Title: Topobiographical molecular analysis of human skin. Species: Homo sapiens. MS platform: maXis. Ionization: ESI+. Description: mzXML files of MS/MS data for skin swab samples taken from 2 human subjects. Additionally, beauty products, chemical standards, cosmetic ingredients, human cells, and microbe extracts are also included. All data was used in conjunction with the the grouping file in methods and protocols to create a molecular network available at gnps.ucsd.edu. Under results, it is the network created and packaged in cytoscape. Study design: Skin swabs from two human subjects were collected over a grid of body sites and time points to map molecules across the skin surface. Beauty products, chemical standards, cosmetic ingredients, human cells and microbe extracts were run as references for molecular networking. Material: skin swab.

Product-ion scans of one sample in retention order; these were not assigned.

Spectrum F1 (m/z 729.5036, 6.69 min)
# large
133.0838 168.1057 177.1097 183.2085 221.1347 265.1626 309.1896 315.2863 338.0983 354.2219 359.3054 397.2463 547.3303 548.3301

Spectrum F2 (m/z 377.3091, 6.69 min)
# small
127.1436 151.0913 179.0108 196.1236 250.0852 263.2356 282.1534 328.6963 336.1781 337.1023
# large
133.0849 177.1084 195.1202 363.3099

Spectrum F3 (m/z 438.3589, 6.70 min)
# small
134.0888 151.0934 177.1094 195.1204 221.1374 240.1491 271.2614 315.2863 377.3204 423.3558
# large
133.0840 239.1465 421.3503 422.3533

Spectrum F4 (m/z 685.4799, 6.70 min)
# large
117.0878 133.0831 177.1097 183.2084 221.1341 271.2592 272.2589 309.1933 315.2831 397.2451 403.3303 441.2650 459.2817 503.3081

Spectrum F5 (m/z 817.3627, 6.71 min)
# large
105.0335 111.0445 133.0850 177.0893 178.0929 201.1087 221.1358 441.2072 495.2592 545.2264 641.2970 768.4678 813.4592 815.5519

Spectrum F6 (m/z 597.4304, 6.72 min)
# small
127.1459 134.0871 371.2309
# large
133.0844 177.1107 183.2057 221.1369 227.2318 265.1630 271.2626 315.2878 327.1967 415.2523 416.2538

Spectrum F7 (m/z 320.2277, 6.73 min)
# small
146.0885 182.0321 191.0881 202.1485 247.1478 303.2135 318.7044
# large
145.0843 201.1465 318.2066

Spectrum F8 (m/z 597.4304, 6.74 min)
# large
117.0890 133.0839 177.1113 183.2095 221.1357 227.2353 265.1634 271.2625 309.1888 315.2876 327.1993 371.2254 415.2504 416.2540

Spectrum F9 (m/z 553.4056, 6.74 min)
# small
227.2356 309.1895 353.2147
# large
133.0847 177.1102 183.2085 221.1381 265.1627 271.2600 283.1695 315.2867 327.2010 371.2249 372.2263

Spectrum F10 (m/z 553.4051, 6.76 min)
# large
127.1448 133.0844 177.1104 183.2087 221.1371 227.2345 239.1413 265.1624 271.2596 315.2894 327.1976 371.2258 372.2280 509.4013

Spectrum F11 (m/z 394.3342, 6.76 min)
# small
133.0838 177.1103 196.1229 378.3263
# large
195.1208 377.3233

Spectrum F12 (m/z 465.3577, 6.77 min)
# small
113.1285 127.1469 178.1115 183.2087 195.1173 221.1359 227.2386 239.1465 271.2622 272.2627 284.1767
# large
133.0838 177.1091 283.1731

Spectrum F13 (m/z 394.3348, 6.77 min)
# small
133.0842 177.1101 196.1241 378.3285
# large
195.1210 377.3237

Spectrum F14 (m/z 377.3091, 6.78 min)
# small
105.0378 107.0676 127.1477 128.1553 134.0854 147.0294 151.0973 178.1090 183.2078 196.1218 197.1232
# large
133.0832 177.1101 195.1203

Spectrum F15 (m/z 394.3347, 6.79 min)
# small
151.0928 177.1105 183.2080 196.1225 197.1239 271.2588 379.3280
# large
133.0835 195.1209 377.3238 378.3266

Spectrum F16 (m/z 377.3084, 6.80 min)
# small
107.0678 111.1151 113.1323 141.1611 147.1886 151.0953 177.0883 178.1094 183.2108 196.1231 271.2635
# large
133.0841 177.1098 195.1203

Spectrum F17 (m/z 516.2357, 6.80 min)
# small
123.0417 178.0919 377.1924 378.2002
# large
105.0320 177.0889

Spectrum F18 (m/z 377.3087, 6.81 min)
# small
121.0608 141.1638 177.1090 196.1239 227.2825 352.2002
# large
133.0839 151.0949 195.1206

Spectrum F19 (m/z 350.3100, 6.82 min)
# small
113.1312 127.1479 133.0844 152.0987 183.2090 271.2586 332.6845 334.3023
# large
151.0948 333.2968

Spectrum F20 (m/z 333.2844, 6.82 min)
# small
103.0497 107.0664 108.0764 133.0866 150.0600 152.1013 183.2063 199.1663 256.1872 304.1919 313.1934
# large
105.0304 149.0578 151.0946

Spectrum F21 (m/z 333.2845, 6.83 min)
# small
107.0845 133.0822 145.0809 152.0966 167.9925 217.1561 221.8897 288.6968 297.6942 301.0309
# large
105.0316 149.0580 150.0599 151.0957

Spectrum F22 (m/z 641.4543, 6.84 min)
# large
133.0847 177.1103 183.2140 221.1370 223.1591 265.1649 271.2617 315.2896 325.1916 337.1029 365.1289 415.2458 459.2783 466.3855

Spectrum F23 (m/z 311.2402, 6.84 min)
# large
94.0713 135.1096 139.1113 163.0686 195.1687 223.0878 241.1712 257.7521 265.1846 295.0416 297.6976 299.1194 307.7705 309.1953

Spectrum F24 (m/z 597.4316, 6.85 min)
# large
133.0836 177.1107 183.2097 221.1363 265.1576 271.2562 283.1674 309.1854 315.2859 327.1950 397.2320 415.2496 416.2547 553.4296

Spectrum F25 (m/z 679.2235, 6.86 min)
# small
243.0903 338.1044 339.1119 367.1411 554.5792
# large
337.1019 365.1331 366.1360

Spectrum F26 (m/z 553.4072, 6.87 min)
# small
291.2086
# large
133.0847 177.1091 183.2075 221.1352 239.1419 265.1598 271.2634 283.1713 309.1873 315.2856 327.1981 371.2230 372.2286

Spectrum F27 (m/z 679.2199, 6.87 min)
# small
261.1047 323.7589 338.1069 367.1333 677.4752
# large
337.1017 365.1340 366.1339

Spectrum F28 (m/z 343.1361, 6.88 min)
# small
105.0635 118.0025 129.0503 145.0712 164.0767 183.1416 217.1500 240.2241 291.2595 297.1727 309.2125 322.6688
# large
105.0315 163.0738

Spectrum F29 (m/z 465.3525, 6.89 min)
# small
134.0917 171.1093 178.1183 183.2092 184.2179 195.1200 271.2613 283.0990 315.2869
# large
133.0843 177.1105 239.1449 283.1741 284.1781

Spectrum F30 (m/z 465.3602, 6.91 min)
# small
127.1476 161.1144 183.2097 184.2104 195.1223 221.1330 227.2344 271.2668 284.1748 315.2894 421.3482
# large
133.0848 177.1108 283.1726

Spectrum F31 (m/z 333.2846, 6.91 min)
# small
113.0557 119.0848 127.1489 133.0859 147.1186 150.0621 151.0574 152.0954 235.0782 297.0357 314.6869
# large
105.0312 149.0590 151.0958

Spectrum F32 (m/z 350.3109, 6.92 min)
# small
127.1466 133.0847 152.0968 183.2078 334.3025
# large
151.0948 333.2968

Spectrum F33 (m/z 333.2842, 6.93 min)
# small
106.0337 107.0680 133.0836 134.0876 135.0009 147.0800 150.0619 152.1005 200.0117 209.0558 270.1023
# large
105.0331 149.0581 151.0951

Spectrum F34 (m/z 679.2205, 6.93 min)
# small
221.1321 338.1058 355.2760 367.1407 676.4506 677.3600 677.4773
# large
337.1024 365.1325 366.1370

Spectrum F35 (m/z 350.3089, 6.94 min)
# small
105.0635 127.1502 133.0841 141.1597 152.0974 183.2075 333.2968 334.2972 337.9230
# large
151.0944

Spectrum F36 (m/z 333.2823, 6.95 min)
# small
89.0212 106.0339 113.1360 133.0829 150.0626 153.1353 172.1105 226.0820 297.1659 331.1919 333.2865
# large
105.0309 149.0575 151.0939

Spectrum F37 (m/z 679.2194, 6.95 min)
# small
337.1559 338.1043
# large
337.1016 365.1327 366.1380

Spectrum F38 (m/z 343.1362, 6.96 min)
# small
164.0769
# large
105.0313 163.0742

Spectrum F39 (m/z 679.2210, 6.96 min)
# small
221.1351 367.1355 677.4684
# large
337.1034 338.1029 365.1340 366.1390

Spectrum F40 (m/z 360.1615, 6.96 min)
# small
106.0343 164.0753
# large
105.0316 163.0732

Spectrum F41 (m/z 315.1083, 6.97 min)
# small
106.0364 121.1023 143.1071 161.1346 164.9195 178.0944 211.0845 218.1532 277.0374 313.1604
# large
105.0334 149.0573 150.0605 177.0884

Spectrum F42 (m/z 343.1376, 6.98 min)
# small
106.0337 109.1019 129.0684 164.0758 165.0752 185.0156 195.1686 197.0228 214.8680 255.0111 299.1743 307.2697
# large
105.0315 163.0738

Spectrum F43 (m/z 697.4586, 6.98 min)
# large
133.0833 134.0877 144.0720 146.0908 163.0695 337.1003 353.0797 355.2791 381.1045 385.2375 526.4323 653.3304 688.9749 694.4608

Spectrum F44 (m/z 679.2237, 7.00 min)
# small
177.1147 338.1073 339.1098 367.1386 377.2175 675.4763 675.9703
# large
337.1024 365.1330 366.1374

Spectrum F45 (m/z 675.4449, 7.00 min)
# small
133.0843 163.0749 338.1037 361.1791 366.1383
# large
337.1003 365.1341

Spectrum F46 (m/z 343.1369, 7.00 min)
# small
106.0319 149.0274 162.9365 164.0746 165.0829 167.1096 189.1578 227.2014 232.1003 249.2685 302.1630 341.2605
# large
105.0312 163.0728

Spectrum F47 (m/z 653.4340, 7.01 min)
# small
133.0840 177.1108 313.1601 366.1335 467.3123 644.9467 651.4454
# large
337.1021 338.1050

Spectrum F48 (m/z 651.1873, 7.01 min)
# small
163.0719 177.1087 199.1226 285.2787 309.1949 365.1325 546.8363 547.3688 601.4166 645.4476 647.4182
# large
337.1023 338.1047 644.9448

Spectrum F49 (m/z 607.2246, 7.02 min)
# small
164.0774 229.0782 261.1035 281.1758 312.1736 365.1304 366.1370 395.3669 445.3766 494.3043 600.9144
# large
105.0314 163.0737 221.1152

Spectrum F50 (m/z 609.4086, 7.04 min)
# large
105.0301 133.0840 144.0743 163.0728 164.0745 177.1101 221.1165 365.1274 369.1209 377.2042 395.3636 600.9186 601.4200 603.8928

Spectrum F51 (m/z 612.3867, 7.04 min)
# small
133.0847 178.1155 377.2197 396.3662 600.9279 601.9322 602.4250 609.3461
# large
395.3652 601.4294 603.3989 609.4345 609.9366 610.4363

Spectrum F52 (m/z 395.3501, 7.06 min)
# small
173.1280 187.1448 196.1283 255.2049 378.3266
# large
117.0679 131.0835 133.0852 145.0983 147.1141 159.1155 177.1090 195.1198 377.3265

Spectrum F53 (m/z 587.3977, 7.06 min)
# small
252.1647 480.7971 584.8333 585.3776
# large
124.0776 133.0837 177.1088 195.1158 227.1265 377.2124 578.9087 579.4117 581.3845 581.8893

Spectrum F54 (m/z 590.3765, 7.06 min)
# small
133.0853 221.1358 337.0996 378.2067 399.2665 463.2555 579.9133
# large
578.9099 579.4077 581.3849 581.8844 587.4208 587.9233 588.4280

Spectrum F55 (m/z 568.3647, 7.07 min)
# small
133.0845 177.1099 197.2238 306.7492 327.2023 458.7840 557.9013 559.3690
# large
556.8976 557.3975 559.8792 565.4061 565.9103 566.4130

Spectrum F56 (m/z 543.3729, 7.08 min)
# small
337.1038 377.2137 519.0079 536.3910
# large
124.0774 133.0845 177.1122 221.1371 329.3083 534.8793 535.3856 535.8892 537.3632 537.8589

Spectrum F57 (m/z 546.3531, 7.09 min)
# small
199.1237 337.0994 428.2623 436.7714 538.3603
# large
133.0855 534.8827 535.3911 535.8894 537.3613 537.8624 543.3954 543.8997 544.3967

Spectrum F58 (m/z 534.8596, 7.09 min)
# large
124.0776 210.1151 285.2744 295.6917 329.3050 372.2835 374.2517 428.2672 439.2474 527.3835 532.3558 532.8410 533.3194 533.3546

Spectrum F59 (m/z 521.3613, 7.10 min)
# small
133.0843 141.1635 146.0883 177.1105 329.2999 333.1811 371.7965 414.7643 514.3795 515.8478
# large
512.8689 513.3708 513.8682 515.3455

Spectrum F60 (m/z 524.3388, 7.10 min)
# small
102.0664 133.0834 333.1839 514.3768 522.2111
# large
512.8691 513.3714 513.8712 515.3481 515.8478 521.2109 521.3809 521.8851 522.3869

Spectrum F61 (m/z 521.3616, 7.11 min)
# small
102.0668 113.1304 177.1102 199.1256 285.2754 414.7612 514.3768 516.3515
# large
133.0842 512.8685 513.3705 513.8689 515.3464 515.8519

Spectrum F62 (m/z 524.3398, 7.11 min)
# small
133.0846 177.1092 199.1234 516.3501 522.2207
# large
512.8701 513.3685 513.8724 515.3461 515.8465 521.2144 521.3828 521.8851 522.3836

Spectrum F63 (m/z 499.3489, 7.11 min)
# small
124.0778 133.0820 177.0890 265.1640 285.2750 333.1799 392.7414 395.7208 482.3378 491.8602
# large
490.8556 491.3576 493.3314 493.8348

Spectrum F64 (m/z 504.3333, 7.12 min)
# small
177.1108 211.1509 285.2801 395.2217 471.3508 481.2602 494.3357 501.3226
# large
133.0835 493.3368 493.8347 501.8455 502.3474 504.3260

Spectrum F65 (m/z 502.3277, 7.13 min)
# small
177.1099 328.2562 395.2217 419.2271
# large
133.0844 490.8556 491.3581 491.8590 493.3340 493.8332 494.3358 499.3684 499.8706 500.3698

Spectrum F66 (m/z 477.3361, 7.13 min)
# small
177.1101 232.1246 362.2208 370.7334 371.2371 460.3286 469.8437 470.3415 472.3291
# large
133.0862 468.8427 469.3433 471.3204 471.8218

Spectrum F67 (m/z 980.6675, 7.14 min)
# large
117.0886 133.0821 149.0542 207.1229 223.1649 267.1664 334.2491 406.9587 463.2514 565.6791 963.6760 964.6729 965.6921 977.6120

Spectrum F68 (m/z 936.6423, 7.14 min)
# large
122.0823 131.0728 133.0868 177.1109 221.1273 314.9550 437.2418 479.2615 556.3082 561.3936 609.2238 733.3522 919.6667 920.6609

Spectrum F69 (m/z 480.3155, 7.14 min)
# small
265.1606 362.2220 460.3236
# large
133.0840 370.7345 373.2100 468.8419 469.3439 469.8474 471.3201 471.8206 472.3215 477.3562 477.8567

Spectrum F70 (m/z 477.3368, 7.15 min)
# small
177.1101 333.1826 362.7221 370.7349 373.2104 373.7109 470.3465 472.3208
# large
133.0842 468.8427 469.3463 469.8470 471.3208 471.8243

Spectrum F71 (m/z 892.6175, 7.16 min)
# large
117.0883 124.0762 133.0847 174.0738 177.1102 252.1554 265.1626 285.2792 285.8493 287.2830 329.3012 374.3311 875.6299 876.6329

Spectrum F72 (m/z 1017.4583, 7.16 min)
# large
105.0329 111.0434 177.0882 201.1115 424.1952 441.2059 495.2556 545.2330 599.2722 641.3107 642.3143 695.3557 1013.5608 1014.5465

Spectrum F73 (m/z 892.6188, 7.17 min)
# large
133.0842 134.0854 177.1110 221.1366 241.2534 329.3051 353.2194 485.2926 674.2957 875.6279 876.6365 877.6292 889.5365 890.5558

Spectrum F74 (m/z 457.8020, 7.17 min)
# small
133.0835 177.1100 254.1402 340.2090 348.7204 450.3141 455.8398
# large
351.1963 446.8285 447.3315 447.8292 449.3074 449.8108 455.3411

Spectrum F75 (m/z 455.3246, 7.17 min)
# small
141.1109 285.2738 325.2876 340.2073 348.7166 351.1962 351.6957 447.8289 450.3069
# large
133.0844 446.8288 447.3313 449.3085 449.8058

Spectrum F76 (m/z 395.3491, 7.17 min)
# large
111.1151 131.0853 133.0978 145.0998 147.1143 159.1153 173.1284 183.1147 195.1228 201.1620 213.1613 241.1977 255.2082 377.3133

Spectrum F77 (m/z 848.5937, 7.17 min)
# small
241.2452 265.1635 327.1938 365.1345 441.2682 589.4775 607.2966 635.3776
# large
133.0848 309.1914 329.3066 831.6022 832.6052 833.5952

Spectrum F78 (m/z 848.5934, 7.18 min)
# small
146.0932 178.1120 265.1620 309.1893 635.3900 679.9402 711.5765
# large
133.0851 177.1120 221.1378 285.2766 329.3017 831.6025 832.6039

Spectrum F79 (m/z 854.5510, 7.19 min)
# large
117.0886 139.0948 166.1192 203.1280 251.1777 406.0128 434.0839 720.3098 833.6078 837.6948 850.6375 851.5349 851.6360 852.6465

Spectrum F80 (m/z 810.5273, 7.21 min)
# large
178.1369 189.1060 197.1289 243.1450 245.1555 249.1432 313.2110 404.0163 437.2045 760.9199 791.5447 806.6119 807.5067 807.6126

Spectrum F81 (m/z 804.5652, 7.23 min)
# large
131.0910 133.0868 137.1042 184.0738 217.0675 221.9726 250.1578 251.1020 305.1635 495.1973 659.3357 787.5732 788.5655 791.4551

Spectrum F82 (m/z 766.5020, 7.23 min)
# small
163.0737 247.0825 264.8350 337.1026 406.7502 419.2093 529.1088 619.7310
# large
449.3032 745.5535 762.5814 763.5883 764.3860 764.5858

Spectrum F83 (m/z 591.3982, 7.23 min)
# small
157.0984 163.1448 413.3669 429.3684 430.3740
# large
411.3596 412.3627

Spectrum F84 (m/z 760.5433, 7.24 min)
# large
117.0837 133.0858 175.1371 177.1076 221.1395 265.1630 285.2733 320.1738 364.2031 397.2353 449.3039 613.3824 743.5519 744.5527

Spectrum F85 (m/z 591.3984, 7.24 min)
# small
107.0466 135.1141 159.1161 279.2258 413.3674 429.3684 589.4083
# large
411.3596 412.3615

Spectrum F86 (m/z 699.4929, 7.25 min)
# large
105.0311 133.0849 163.0740 177.1112 197.2196 221.1349 241.2501 265.1643 285.2766 309.1865 327.1973 329.3025 343.1504 503.2966

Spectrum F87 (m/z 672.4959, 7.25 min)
# small
133.0840 177.1123 221.1366 265.1631 285.2766 286.2791 287.1786 309.1841 329.3037 353.2119 459.2784 657.5059
# large
655.4952 656.5006

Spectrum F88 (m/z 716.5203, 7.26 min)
# small
109.1019 168.1007 329.3003 503.3043 577.2974 702.5258
# large
133.0825 177.1104 221.1353 285.2727 309.1841 353.2219 699.5261 700.5239

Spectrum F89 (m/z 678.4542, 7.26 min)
# small
338.1070 674.5334 676.5165
# large
337.1017 365.1336 366.1382

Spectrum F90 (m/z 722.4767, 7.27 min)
# large
105.0334 134.0854 178.0891 190.1162 199.1298 221.1311 243.1481 337.1024 349.2736 365.1393 379.4645 381.1149 719.4232 719.5652

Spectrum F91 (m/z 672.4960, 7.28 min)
# small
117.0888 177.1082 197.2239 221.1378 265.1641 373.3191 657.5175 670.3832
# large
133.0839 285.2761 329.3018 459.2737 655.4965 656.4996
